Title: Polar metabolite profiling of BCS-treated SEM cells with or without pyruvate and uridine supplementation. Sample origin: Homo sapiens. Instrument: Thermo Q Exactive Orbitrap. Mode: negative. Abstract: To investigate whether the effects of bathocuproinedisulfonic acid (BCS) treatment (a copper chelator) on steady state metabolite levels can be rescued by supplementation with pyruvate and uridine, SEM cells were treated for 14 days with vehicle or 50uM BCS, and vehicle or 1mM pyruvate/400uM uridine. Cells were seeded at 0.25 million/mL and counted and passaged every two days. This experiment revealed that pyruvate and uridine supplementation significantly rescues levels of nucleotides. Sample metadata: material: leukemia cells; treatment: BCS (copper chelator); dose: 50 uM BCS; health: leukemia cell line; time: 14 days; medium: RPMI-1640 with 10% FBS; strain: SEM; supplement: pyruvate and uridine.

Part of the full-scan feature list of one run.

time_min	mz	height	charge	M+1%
4.47	140.982	1.3e7	-	-
4.47	107.991	5.5e6	-	-
4.47	94.996	2.9e6	-	-
4.47	201.021	2.3e6	-	-
4.49	260.969	2.0e6	-	-
4.49	229.016	1.6e6	-	-
4.51	274.980	7.4e6	-	-
4.51	155.992	6.5e6	-	-
4.51	87.996	3.4e6	-	-
4.51	243.985	1.9e6	-	-
4.51	234.985	1.9e6	-	-
4.51	175.486	1.6e6	-	-
4.51	212.018	1.5e6	-	-
4.54	152.989	1.8e8	1	7
4.54	122.991	3.9e7	-	-
4.54	139.989	1.9e7	1	5
4.54	196.979	1.6e7	-	-
4.54	205.974	2.3e6	-	-
4.54	138.991	2.2e6	-	-
4.54	112.987	1.8e6	-	-
4.54	241.974	1.8e6	-	-
4.54	138.980	1.6e6	-	-
4.56	215.995	4.8e6	-	-
4.59	257.963	6.3e6	-	-
4.59	94.996	2.7e6	-	-
4.61	394.752	3.7e6	-	-
4.61	168.984	8.7e6	-	-
4.63	395.183	2.5e6	-	-
4.64	395.000	4.6e6	-	-
4.64	106.996	2.7e6	-	-
4.64	202.987	2.3e6	-	-
4.64	791.017	1.9e6	-	-
4.64	197.481	1.4e6	-	-
4.66	258.004	5.4e6	-	-
4.66	257.945	2.9e6	-	-
4.66	135.986	4.7e6	-	-
4.66	175.010	3.8e6	-	-
4.66	153.988	2.4e6	-	-
4.69	110.991	2.7e7	-	-
4.69	232.993	3.1e6	-	-
